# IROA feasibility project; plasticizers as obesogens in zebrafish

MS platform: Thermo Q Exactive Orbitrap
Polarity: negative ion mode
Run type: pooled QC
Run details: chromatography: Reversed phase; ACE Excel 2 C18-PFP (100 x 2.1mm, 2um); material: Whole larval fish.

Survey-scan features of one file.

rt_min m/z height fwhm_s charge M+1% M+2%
1.51 92.006 4.0e4 2 - - -
1.51 144.975 1.5e4 4 - - -
1.52 117.986 7.3e4 69 - - -
1.53 92.007 4.0e4 2 - - -
1.53 328.907 1.6e4 4 - - -
1.54 89.075 8.5e4 4 - - -
1.54 164.957 2.7e4 23 - - -
1.54 88.901 5.4e4 2 - - -
1.54 284.917 2.8e4 17 - - -
1.54 256.902 1.4e4 4 - - -
1.54 302.899 1.3e4 2 - - -
1.55 78.958 1.9e4 3 - - -
1.55 160.918 1.3e4 2 - - -
1.56 88.899 7.4e4 2 - - -
1.56 186.965 5.9e4 63 - - -
1.56 100.988 4.9e4 3 - - -
1.56 231.932 1.2e4 3 - - -
1.57 330.922 1.7e4 2 - - -
1.57 102.019 1.2e4 3 - - -
1.57 219.893 1.8e4 4 - - -
1.58 170.942 2.3e4 4 - - -
1.58 100.985 1.4e4 2 - - -
1.59 100.988 4.7e4 2 - - -
1.59 344.880 1.9e4 2 - - -
1.59 120.002 1.5e4 2 - - -
1.60 189.999 1.3e4 3 - - -
1.60 196.921 3.9e4 63 - - -
1.60 246.944 1.6e4 2 - - -
1.60 111.020 1.1e4 5 - - -
1.61 256.955 2.7e4 8 - - -
1.62 100.988 4.8e4 3 - - -
1.62 211.981 1.4e4 2 - - -
1.62 446.900 1.3e4 2 - - -
1.63 268.953 1.8e4 2 - - -
1.63 216.939 1.0e4 7 - - -
1.63 88.967 8.6e4 2 - - -
1.63 248.960 1.8e4 2 - - -
1.63 222.947 1.7e4 2 - - -
1.63 149.009 1.1e4 6 - - -
1.64 88.901 6.7e4 2 - - -
1.64 530.878 1.7e4 2 - - -
1.64 317.073 1.1e4 2 - - -
1.64 172.970 2.3e4 2 - - -
1.64 115.003 1.9e4 2 - - -
1.64 310.931 1.5e4 2 - - -
1.64 166.924 1.7e4 3 - - -
1.64 162.839 1.4e4 2 - - -
1.64 440.885 1.3e4 1 - - -
1.64 157.979 1.2e4 7 - - -
1.65 278.980 2.0e4 4 - - -
1.66 102.949 1.2e4 4 - - -
1.66 162.989 1.1e4 2 - - -
1.67 259.876 2.4e4 3 - - -
1.68 198.894 1.6e4 1 - - -
1.68 84.009 3.4e4 17 - - -
1.68 176.961 1.4e4 1 - - -
1.69 263.939 1.3e4 3 - - -
1.70 222.936 1.5e4 2 - - -
1.70 219.893 1.5e4 1 - - -
1.70 134.994 6.2e4 53 - - -
1.70 140.986 1.6e4 1 - - -
1.71 100.988 3.9e4 2 - - -
1.71 334.920 4.1e4 62 - - -
1.71 403.072 7.3e4 3 - - -
1.71 424.921 3.2e4 24 - - -
1.71 503.010 1.5e4 3 - - -
1.72 413.014 2.2e4 4 - - -
1.73 390.037 9.7e4 3 - - -
1.73 82.971 1.6e4 2 - - -
1.73 286.934 1.1e4 5 - - -
1.73 92.025 1.1e4 6 - - -
1.73 402.075 2.2e4 3 - - -
1.74 148.954 2.2e4 1 - - -
1.74 170.922 1.3e4 1 - - -
1.74 224.963 1.6e4 2 - - -
1.75 84.990 9.2e4 63 - - -
1.75 89.076 5.6e4 2 - - -
1.75 100.988 4.0e4 4 - - -
1.75 144.923 1.9e4 2 - - -
1.75 226.928 1.3e4 3 - - -
1.75 89.011 7.9e4 4 - - -
1.76 198.894 1.2e4 4 - - -
1.76 238.878 1.9e4 2 - - -
1.77 118.987 2.4e4 21 - - -
1.77 128.035 8.7e4 4 - - -
1.78 93.008 2.6e4 9 - - -
1.78 202.970 1.8e4 8 - - -
1.78 221.941 1.7e4 1 - - -
1.78 246.944 1.2e4 1 - - -
1.78 162.989 1.1e4 2 - - -
1.78 238.891 2.9e4 3 - - -
1.79 133.014 1.8e4 2 - - -
1.80 82.971 1.9e4 3 - - -
1.80 92.007 4.9e4 16 - - -
1.80 322.971 3.1e4 1 - - -
1.80 280.989 6.4e4 2 - - -
1.80 324.980 6.2e4 1 - - -
1.80 88.901 6.1e4 1 - - -
1.80 248.979 3.0e4 1 - - -
1.80 342.960 2.7e4 1 - - -
1.80 430.939 2.5e4 2 - - -
1.81 414.975 5.1e4 1 - - -
1.81 324.932 3.5e4 1 - - -
1.81 252.948 3.4e4 1 - - -
1.81 294.993 3.2e4 2 - - -
1.81 290.946 2.7e4 2 - - -
1.81 318.961 9.4e4 1 - - -
1.81 510.989 7.7e4 1 - - -
1.81 309.018 5.5e4 1 - - -
1.81 216.020 3.4e4 1 - - -
1.81 334.936 2.9e4 1 - - -
1.81 442.977 4.7e4 2 - - -
1.81 517.007 4.5e4 1 - - -
1.81 90.018 4.4e4 1 - - -
1.85 635.008 7.1e4 3 - - -
1.85 113.013 6.7e4 4 - - -
1.87 89.042 6.6e4 2 - - -
1.87 407.006 6.1e4 5 - - -
1.89 635.001 9.1e4 3 - - -
1.89 625.056 7.4e4 5 - - -
1.89 442.977 5.9e4 3 - - -
1.90 100.988 7.5e4 4 - - -
1.90 510.989 6.3e4 3 - - -
1.90 517.007 5.3e4 1 - - -
1.90 309.018 8.3e4 3 - - -
1.90 330.991 5.6e4 2 - - -
1.90 218.016 5.3e4 2 - - -
1.91 324.932 3.4e4 2 - - -
1.91 334.935 3.1e4 2 - - -
1.91 88.899 9.8e4 2 - - -
1.91 248.979 3.1e4 1 - - -
1.91 265.026 2.9e4 1 - - -
1.91 216.020 2.4e4 2 - - -
1.92 318.961 8.8e4 3 - - -
1.92 280.989 7.6e4 3 - - -
1.92 290.945 3.6e4 1 - - -
1.92 386.950 1.1e4 2 - - -
1.92 324.979 6.2e4 3 - - -
1.92 294.993 4.8e4 2 - - -
1.92 414.975 4.7e4 2 - - -
1.92 430.940 3.1e4 2 - - -
1.92 342.960 2.3e4 2 - - -
1.92 882.927 2.2e4 2 - - -
1.92 436.958 2.2e4 1 - - -
1.92 162.989 1.0e4 2 - - -
1.93 92.007 5.0e4 14 - - -
1.93 215.009 2.2e4 2 - - -
1.93 305.001 1.8e4 1 - - -
1.93 278.980 2.4e4 6 - - -
1.94 88.901 6.8e4 1 - - -
1.94 322.971 2.0e4 1 - - -
1.94 115.999 1.5e4 4 - - -
1.94 130.014 2.1e4 3 - - -
1.95 162.839 1.3e4 3 - - -
1.96 133.014 2.6e4 7 - - -
1.96 231.978 1.4e4 3 - - -
1.96 298.916 1.7e4 5 - - -
1.96 178.977 1.5e4 6 - - -
1.96 92.025 1.2e4 7 - - -
1.97 88.899 9.5e4 2 - - -
1.97 232.974 4.9e4 15 - - -
1.97 136.932 1.2e4 7 - - -
1.98 100.988 5.1e4 2 - - -
1.98 204.980 2.7e4 16 - - -
1.98 144.923 1.7e4 2 - - -
1.98 120.002 1.4e4 2 - - -
1.98 89.024 2.7e4 2 - - -
1.98 221.941 1.5e4 2 - - -
1.98 308.930 1.4e4 3 - - -
1.99 446.899 1.1e4 5 - - -
2.00 148.025 2.0e4 8 - - -
2.00 94.980 1.1e4 6 - - -
2.00 100.988 4.7e4 2 - - -
2.00 172.970 2.0e4 5 - - -
2.00 198.894 1.6e4 2 - - -
2.01 240.910 3.3e4 17 - - -
2.01 148.954 2.0e4 8 - - -
2.01 184.970 1.2e4 14 - - -
2.01 178.957 1.6e4 4 - - -
2.01 148.944 1.4e4 4 - - -
2.01 180.999 1.2e4 6 - - -
2.02 374.912 1.4e4 1 - - -
2.02 263.939 1.2e4 1 - - -
2.02 117.019 1.1e4 4 - - -
2.03 111.973 1.3e4 2 - - -
2.03 218.961 1.2e4 3 - - -
2.03 231.932 1.1e4 3 - - -
2.04 268.953 1.9e4 2 - - -
2.04 256.902 1.2e4 4 - - -
2.04 307.928 3.1e4 15 - - -
2.04 166.924 1.7e4 2 - - -
2.04 101.007 1.5e4 6 - - -
2.04 226.928 1.2e4 2 - - -
2.04 160.842 1.2e4 8 - - -
2.04 100.988 5.3e4 2 - - -
2.04 202.970 2.2e4 2 - - -
2.05 178.949 2.1e4 3 - - -
2.05 144.975 1.9e4 4 - - -
2.05 238.877 1.5e4 1 - - -
2.06 115.015 1.4e4 5 - - -
